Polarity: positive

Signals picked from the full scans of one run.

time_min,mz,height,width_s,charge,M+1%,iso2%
15.18,125.973,1.0e1,3,-,-,-
15.19,602.559,4.4e1,10,-,-,-
15.19,647.622,2.6e1,5,-,-,-
15.19,633.612,2.5e1,5,-,-,-
15.19,573.523,2.1e1,4,-,-,-
15.19,117.962,1.8e1,4,-,-,-
15.19,679.678,1.3e1,5,-,-,-
15.20,496.475,5.8e1,10,-,-,-
15.20,553.544,4.9e1,13,-,-,-
15.20,537.522,3.3e1,7,-,-,-
15.20,541.541,2.3e1,2,-,-,-
15.20,527.537,2.2e1,9,-,-,-
15.20,156.991,1.5e1,5,-,-,-
15.20,115.964,6.4e1,29,-,-,-
15.20,592.573,5.6e1,7,-,-,-
15.20,546.492,5.4e1,5,1,45,-
15.20,554.559,4.5e1,6,-,-,-
15.20,146.977,3.6e1,9,-,-,-
15.20,114.015,3.1e1,12,-,-,-
15.20,661.641,2.3e1,3,-,-,-
15.21,634.624,5.5e1,3,-,-,-
15.21,101.506,4.7e1,29,-,-,-
15.21,650.643,4.1e1,4,-,-,-
15.21,515.346,4.0e1,5,-,-,-
15.21,572.518,3.2e1,3,-,-,-
15.21,511.494,2.9e1,4,-,-,-
15.21,575.525,2.4e1,4,-,-,-
15.21,692.668,2.4e1,4,-,-,-
15.21,625.643,1.6e1,8,-,-,-
15.21,113.513,1.6e1,4,-,-,-
15.22,560.518,5.3e1,5,-,-,-
15.22,644.594,3.8e1,3,-,-,-
15.22,563.530,3.3e1,8,-,-,-
15.22,539.534,3.1e1,6,-,-,-
15.23,618.582,5.7e1,5,-,-,-
15.23,512.514,5.4e1,4,-,-,-
15.23,165.991,4.5e1,4,-,-,-
15.23,468.449,3.5e1,10,-,-,-
15.23,565.544,3.1e1,9,-,-,-
15.23,478.432,2.5e1,7,-,-,-
15.23,514.525,2.0e1,4,-,-,-
15.23,103.959,2.0e1,9,-,-,-
15.23,147.952,1.2e1,6,-,-,-
15.24,576.548,5.5e1,12,-,-,-
15.24,636.631,4.3e1,8,-,-,-
15.24,453.776,3.2e1,5,-,-,-
15.24,688.654,2.6e1,5,-,-,-
15.24,628.571,2.4e1,4,-,-,-
15.24,117.959,2.3e1,10,-,-,-
15.24,555.574,2.3e1,4,-,-,-
15.24,137.965,1.7e1,4,-,-,-
15.24,715.182,1.4e1,5,-,-,-
15.24,715.661,1.4e1,4,-,-,-
15.24,601.521,1.3e1,3,-,-,-
15.25,113.962,2.1e1,7,-,-,-
15.25,101.964,1.6e1,4,-,-,-
15.26,526.522,5.7e1,9,-,-,-
15.26,608.600,5.7e1,5,-,-,-
15.26,144.985,5.5e1,4,-,-,-
15.26,829.494,3.2e1,6,-,-,-
15.26,110.015,3.1e1,3,-,-,-
15.26,577.528,2.6e1,5,-,-,-
15.26,530.463,2.5e1,18,-,-,-
15.26,456.444,2.4e1,6,-,-,-
15.26,591.250,2.3e1,4,-,-,-
15.26,698.636,1.5e1,2,-,-,-
15.26,306.888,1.4e1,5,-,-,-
15.26,101.067,6.2e1,5,-,-,-
15.26,609.613,3.3e1,12,-,-,-
15.26,497.470,2.9e1,7,-,-,-
15.26,313.903,2.7e1,5,-,-,-
15.26,509.495,2.5e1,4,-,-,-
15.26,528.534,2.0e1,4,-,-,-
15.26,167.983,1.7e1,7,-,-,-
15.26,183.959,1.5e1,7,-,-,-
15.26,136.019,9.4e0,5,-,-,-
15.27,532.479,5.0e1,8,-,-,-
15.27,535.499,4.1e1,17,-,-,-
15.27,101.008,3.7e1,24,-,-,-
15.27,635.622,3.6e1,11,-,-,-
15.27,676.658,2.9e1,14,-,-,-
15.27,684.646,2.2e1,3,-,-,-
15.27,583.595,2.2e1,6,-,-,-
15.27,103.955,2.1e1,4,-,-,-
15.27,682.618,1.8e1,4,-,-,-
15.27,599.538,1.2e1,6,-,-,-
15.28,556.476,2.3e1,4,-,-,-
15.28,700.682,1.9e1,3,-,-,-
15.28,156.991,1.6e1,3,-,-,-
15.28,154.967,1.6e1,4,-,-,-
15.29,622.621,5.2e1,9,-,-,-
15.29,621.619,2.5e1,4,-,-,-
15.29,615.546,2.0e1,5,-,-,-
15.29,486.483,1.5e1,6,-,-,-
15.29,712.665,1.1e1,3,-,-,-
15.29,126.965,8.1e0,5,-,-,-
15.30,471.324,5.3e1,8,-,-,-
15.30,607.581,3.8e1,7,-,-,-
15.30,579.571,3.3e1,4,-,-,-
15.30,591.565,3.0e1,3,-,-,-
15.30,663.668,2.3e1,5,-,-,-
15.30,716.692,1.9e1,6,-,-,-
15.30,105.953,1.0e1,4,-,-,-
15.31,518.463,4.1e1,8,-,-,-
15.31,593.568,3.4e1,6,-,-,-
15.31,674.646,3.3e1,11,-,-,-
15.31,645.602,2.9e1,9,-,-,-
15.32,186.980,6.2e1,11,-,-,-
15.32,165.989,4.4e1,9,-,-,-
15.32,563.525,4.0e1,4,-,-,-
15.32,537.508,3.9e1,5,-,-,-
15.32,525.516,3.7e1,6,-,-,-
15.32,678.675,3.0e1,8,-,-,-
15.32,568.185,2.7e1,5,-,-,-
15.32,511.503,2.6e1,5,-,-,-
15.32,373.096,1.7e1,3,-,-,-
15.32,615.225,9.0e0,4,-,-,-
15.33,672.639,3.6e1,6,-,-,-
15.33,544.482,3.3e1,7,-,-,-
15.33,631.585,2.6e1,8,-,-,-
15.33,114.012,2.5e1,11,-,-,-
15.33,661.645,2.3e1,6,-,-,-
15.33,570.583,2.3e1,9,-,-,-
15.33,140.959,1.9e1,4,-,-,-
15.33,491.432,1.5e1,5,-,-,-
15.33,585.510,1.5e1,10,-,-,-
15.33,471.462,1.0e1,3,-,-,-
15.34,521.482,2.2e1,4,-,-,-
15.34,563.130,2.1e1,3,-,-,-
15.35,634.612,6.2e1,9,-,-,-
15.35,632.605,4.6e1,17,-,-,-
15.35,662.644,4.3e1,12,-,-,-
15.35,450.391,1.8e1,9,-,-,-
15.35,703.689,1.8e1,5,-,-,-
15.35,493.453,1.6e1,3,-,-,-
15.36,526.524,6.2e1,4,-,-,-
15.36,506.465,4.3e1,6,-,-,-
15.36,539.532,3.7e1,4,-,-,-
15.36,644.593,3.4e1,6,-,-,-
15.36,466.426,3.3e1,4,-,-,-
15.36,245.875,3.1e1,5,-,-,-
15.36,657.609,1.6e1,7,-,-,-
15.37,145.953,5.1e1,12,-,-,-
15.37,482.458,4.1e1,5,-,-,-
15.37,577.541,4.1e1,5,-,-,-
15.37,572.507,3.7e1,18,-,-,-
15.37,143.067,3.0e1,11,-,-,-
15.37,499.506,1.8e1,9,-,-,-
15.37,663.438,1.1e1,6,-,-,-
15.37,138.977,4.8e1,14,-,-,-
15.37,523.511,3.7e1,4,-,-,-
15.37,509.484,3.5e1,8,-,-,-
15.37,601.544,2.5e1,6,-,-,-
15.37,114.017,2.3e1,4,-,-,-
15.37,726.680,1.8e1,4,-,-,-
15.37,428.294,1.7e1,5,-,-,-
15.37,485.484,1.4e1,4,-,-,-
15.38,630.588,4.4e1,6,-,-,-
15.38,623.630,3.3e1,5,-,-,-
15.38,677.672,2.8e1,6,-,-,-
15.38,504.444,2.4e1,8,-,-,-
15.38,100.957,2.4e1,10,-,-,-
15.38,456.456,2.2e1,10,-,-,-
15.38,110.015,1.9e1,4,-,-,-
15.38,156.990,1.8e1,4,-,-,-
15.38,185.994,1.4e1,5,-,-,-
15.39,648.634,5.6e1,11,-,-,-
15.39,660.643,4.7e1,7,-,-,-
15.39,686.645,2.9e1,4,-,-,-
15.39,490.435,2.3e1,9,-,-,-
15.39,681.691,1.7e1,4,-,-,-
15.39,442.439,1.6e1,4,-,-,-
15.39,306.895,1.5e1,11,-,-,-
15.39,154.968,1.2e1,5,-,-,-
15.40,551.527,5.1e1,13,-,-,-
15.40,565.545,4.3e1,3,-,-,-
15.40,525.510,4.1e1,9,-,-,-
15.40,595.604,3.5e1,4,-,-,-
15.40,561.524,3.4e1,3,-,-,-
15.40,587.522,3.2e1,4,-,-,-
15.40,666.652,3.1e1,6,-,-,-
15.40,670.607,2.9e1,3,-,-,-
15.40,527.523,2.8e1,6,-,-,-
15.40,497.488,2.6e1,4,-,-,-
15.40,573.514,2.0e1,5,-,-,-
15.40,505.250,1.5e1,4,-,-,-
15.41,186.977,5.4e1,8,-,-,-
15.41,616.578,5.1e1,8,-,-,-
15.41,635.625,4.2e1,6,-,-,-
15.41,575.531,3.1e1,11,-,-,-
15.41,714.686,2.5e1,3,-,-,-
15.42,549.509,4.1e1,3,-,-,-
15.42,142.989,3.7e1,18,-,-,-
15.42,637.634,3.7e1,7,-,-,-
15.42,676.674,3.5e1,5,-,-,-
15.42,513.514,2.6e1,8,-,-,-
15.42,600.551,4.4e1,7,-,-,-
15.42,558.496,3.6e1,4,1,48,-
15.42,561.513,3.0e1,3,-,-,-
15.42,111.974,1.7e1,4,-,-,-
15.43,507.470,2.4e1,6,-,-,-
15.43,710.657,2.1e1,4,-,-,-
15.44,546.494,5.9e1,20,-,-,-
15.44,494.469,5.8e1,9,-,-,-
15.44,624.634,5.1e1,22,-,-,-
15.44,470.468,3.4e1,4,-,-,-
15.44,103.956,3.0e1,15,-,-,-
15.44,653.662,2.4e1,6,-,-,-
15.44,302.896,1.1e1,4,-,-,-
15.45,636.627,6.4e1,4,-,-,-
15.45,568.563,6.1e1,3,-,-,-
15.45,498.492,5.4e1,10,-,-,-
15.45,567.551,3.4e1,4,-,-,-
15.46,520.478,6.1e1,22,-,-,-
15.46,532.479,5.5e1,8,-,-,-
15.46,577.534,3.8e1,4,-,-,-
15.46,504.451,3.3e1,14,-,-,-
15.46,678.666,3.2e1,3,1,68,-
15.46,468.451,3.1e1,5,-,-,-
15.46,631.605,2.4e1,5,-,-,-
15.46,707.482,1.5e1,6,-,-,-
15.46,156.987,1.1e1,6,-,-,-
15.47,520.484,6.2e1,7,-,-,-
15.47,579.556,4.6e1,13,-,-,-
15.47,861.505,1.3e1,3,-,-,-
15.48,496.476,6.1e1,4,1,40,-
15.48,383.271,4.8e1,9,-,-,-
15.48,563.519,4.3e1,3,-,-,-
15.48,556.567,4.0e1,11,-,-,-
15.48,492.454,3.8e1,9,-,-,-
15.48,514.526,3.0e1,11,-,-,-
15.48,113.960,1.6e1,14,-,-,-
15.48,100.010,5.9e1,16,-,-,-
15.48,593.575,4.6e1,8,-,-,-
15.48,595.592,4.3e1,13,-,-,-
15.48,688.660,3.4e1,5,-,-,-
15.49,547.497,2.8e1,4,-,-,-
15.50,602.564,5.8e1,4,-,-,-
15.50,521.485,3.3e1,5,-,-,-
15.50,597.617,2.8e1,4,-,-,-
15.50,453.777,2.4e1,5,-,-,-
15.51,586.525,5.8e1,18,-,-,-
15.51,482.468,5.4e1,16,-,-,-
15.51,646.625,5.2e1,4,-,-,-
15.51,468.443,3.0e1,4,1,47,-
15.51,703.682,1.8e1,3,-,-,-
15.51,728.680,1.1e1,3,-,-,-
15.52,579.566,4.3e1,5,-,-,-
15.52,558.500,3.8e1,5,-,-,-
15.52,654.589,3.2e1,4,-,-,-
15.52,114.013,1.8e1,16,-,-,-
15.53,553.547,5.4e1,13,-,-,-
15.53,533.476,3.0e1,10,-,-,-
15.53,649.647,3.0e1,3,-,-,-
15.53,528.538,2.8e1,6,-,-,-
15.53,651.672,2.5e1,6,-,-,-
15.53,629.575,2.1e1,5,-,-,-
15.53,619.434,1.5e1,4,-,-,-
15.53,114.009,1.3e1,4,-,-,-
15.53,644.597,3.9e1,6,-,-,-
15.53,511.501,3.7e1,17,-,-,-
15.53,456.444,2.2e1,7,-,-,-
15.53,500.515,2.2e1,4,-,-,-
15.53,629.568,2.1e1,7,-,-,-
15.53,502.426,1.6e1,5,-,-,-
15.54,637.639,4.1e1,8,-,-,-
15.54,678.678,3.4e1,4,-,-,-
15.54,101.007,3.0e1,13,-,-,-
15.54,499.512,2.2e1,4,-,-,-
15.54,712.667,2.1e1,4,-,-,-
15.54,726.670,1.3e1,4,-,-,-
15.55,589.550,3.6e1,5,-,-,-
15.55,601.548,2.9e1,4,-,-,-
15.55,679.660,2.4e1,7,-,-,-
15.56,549.507,4.8e1,5,-,-,-
15.56,676.662,4.8e1,10,-,-,-
15.56,223.987,4.2e1,8,-,-,-
15.56,493.458,1.3e1,5,-,-,-
15.56,440.405,1.2e1,5,-,-,-
15.57,575.514,3.6e1,4,-,-,-
15.57,541.544,3.2e1,4,-,-,-
15.57,631.585,2.8e1,4,-,-,-
15.57,513.520,2.7e1,7,-,-,-
15.57,453.783,2.3e1,6,-,-,-
15.57,117.959,1.5e1,4,-,-,-
15.57,486.503,1.4e1,5,-,-,-
15.57,505.446,1.2e1,3,-,-,-
15.58,662.649,5.8e1,12,-,-,-
15.58,646.619,5.7e1,3,-,-,-
15.58,581.572,5.4e1,11,-,-,-
15.58,649.632,3.3e1,5,-,-,-
15.58,470.465,3.0e1,7,-,-,-
15.58,547.486,2.5e1,4,-,-,-
15.58,472.467,1.6e1,7,-,-,-
15.59,496.478,6.0e1,5,-,-,-
15.59,614.552,5.1e1,8,-,-,-
15.59,186.980,4.6e1,11,-,-,-
15.59,658.617,4.4e1,5,-,-,-
15.59,647.610,3.4e1,6,-,-,-
15.59,101.964,1.6e1,20,-,-,-
15.59,701.656,1.2e1,6,-,-,-
15.59,444.432,1.1e1,4,-,-,-
15.59,636.642,6.2e1,8,-,-,-
15.59,520.477,6.1e1,3,-,-,-
15.59,186.977,4.8e1,6,-,-,-
15.59,579.556,4.8e1,4,-,-,-
15.59,746.726,1.6e1,5,-,-,-
15.59,585.476,1.5e1,5,-,-,-
15.59,102.505,1.0e1,7,-,-,-
15.60,628.561,4.7e1,5,-,-,-
15.60,661.648,3.4e1,3,-,-,-
15.60,499.504,2.1e1,5,-,-,-
15.61,672.636,4.1e1,15,-,-,-
15.61,603.560,4.0e1,10,-,-,-
15.61,527.525,3.1e1,4,-,-,-
15.61,569.569,3.0e1,4,-,-,-
15.62,558.499,3.7e1,4,-,-,-
15.62,427.302,2.9e1,3,-,-,-
15.63,521.484,2.9e1,11,-,-,-
15.63,639.657,2.6e1,5,-,-,-
15.63,679.688,2.5e1,4,-,-,-
15.63,671.626,2.0e1,6,-,-,-
15.63,456.443,2.0e1,5,-,-,-
15.63,435.298,1.6e1,4,-,-,-
15.63,101.961,1.5e1,4,-,-,-
15.64,563.531,5.2e1,12,-,-,-
15.64,595.603,5.1e1,2,-,-,-
15.64,577.537,4.7e1,12,-,-,-
15.64,690.678,3.9e1,29,-,-,-
15.64,518.466,3.5e1,12,-,-,-
15.64,692.690,3.0e1,7,-,-,-
15.64,243.889,2.9e1,4,-,-,-
15.64,529.531,1.8e1,4,-,-,-
15.64,699.665,1.7e1,4,-,-,-
15.64,556.476,1.7e1,3,-,-,-
15.64,663.446,1.4e1,4,-,-,-
15.65,520.486,5.3e1,3,-,-,-
15.65,649.649,3.8e1,6,-,-,-
15.65,686.657,3.4e1,13,-,-,-
15.65,468.452,2.4e1,5,-,-,-
15.65,619.429,1.7e1,7,-,-,-
15.65,633.410,1.4e1,6,-,-,-
15.65,575.397,1.2e1,6,-,-,-
15.66,609.603,4.7e1,13,-,-,-
15.66,573.502,3.1e1,6,-,-,-
15.66,143.071,2.8e1,3,-,-,-
15.66,509.484,2.7e1,4,-,-,-
15.66,716.708,2.2e1,5,-,-,-
15.66,453.788,1.3e1,3,-,-,-
15.67,619.591,4.2e1,8,-,-,-
15.67,623.634,3.8e1,14,-,-,-
15.67,535.493,3.5e1,4,-,-,-
15.67,142.988,3.2e1,13,-,-,-
15.67,497.484,3.1e1,9,-,-,-
15.67,573.518,2.6e1,6,-,-,-
15.67,618.419,1.8e1,5,-,-,-
15.67,529.432,1.1e1,4,-,-,-
15.68,520.476,6.0e1,11,-,-,-
15.68,607.592,4.7e1,6,-,-,-
15.68,541.542,4.4e1,7,-,-,-
15.68,629.578,2.8e1,7,-,-,-
15.68,611.633,2.8e1,7,-,-,-
15.68,643.585,2.0e1,4,-,-,-
15.68,728.722,1.9e1,4,-,-,-
15.69,579.564,5.8e1,8,-,-,-
15.69,644.612,4.5e1,7,-,-,-
15.69,570.602,3.4e1,6,-,-,-
15.69,223.984,3.3e1,4,-,-,-
15.69,476.417,1.5e1,4,-,-,-
15.69,110.014,1.5e1,9,-,-,-
15.69,591.567,5.4e1,5,-,-,-
15.69,539.532,5.1e1,7,-,-,-
15.69,600.548,4.9e1,7,-,-,-
15.69,165.989,3.0e1,10,-,-,-
15.69,136.018,1.2e1,11,-,-,-
15.70,494.463,4.9e1,13,-,-,-
15.70,483.477,1.5e1,3,-,-,-
15.70,744.715,1.3e1,4,-,-,-
15.71,658.615,5.1e1,12,-,-,-
15.71,186.976,4.5e1,7,-,-,-
15.71,572.511,4.4e1,3,-,-,-
15.71,656.605,3.9e1,5,-,-,-
15.71,478.437,2.2e1,9,-,-,-
15.71,516.452,1.4e1,4,-,-,-
15.71,101.968,1.3e1,4,-,-,-
15.72,650.655,5.8e1,4,-,-,-
15.72,556.558,4.2e1,4,-,-,-
15.72,525.513,3.8e1,8,-,-,-
15.72,466.432,2.2e1,6,-,-,-
15.72,519.461,2.2e1,5,-,-,-
15.73,593.581,5.8e1,13,-,-,-
15.73,561.508,3.7e1,5,-,-,-
15.73,535.504,3.7e1,4,-,-,-
15.73,612.626,2.9e1,5,-,-,-
15.73,115.964,2.6e1,14,-,-,-
15.73,673.632,2.5e1,3,-,-,-
15.73,471.351,1.3e1,4,-,-,-
15.74,506.458,4.6e1,11,-,-,-
15.74,652.658,4.4e1,7,-,-,-
15.74,676.679,4.3e1,5,-,-,-
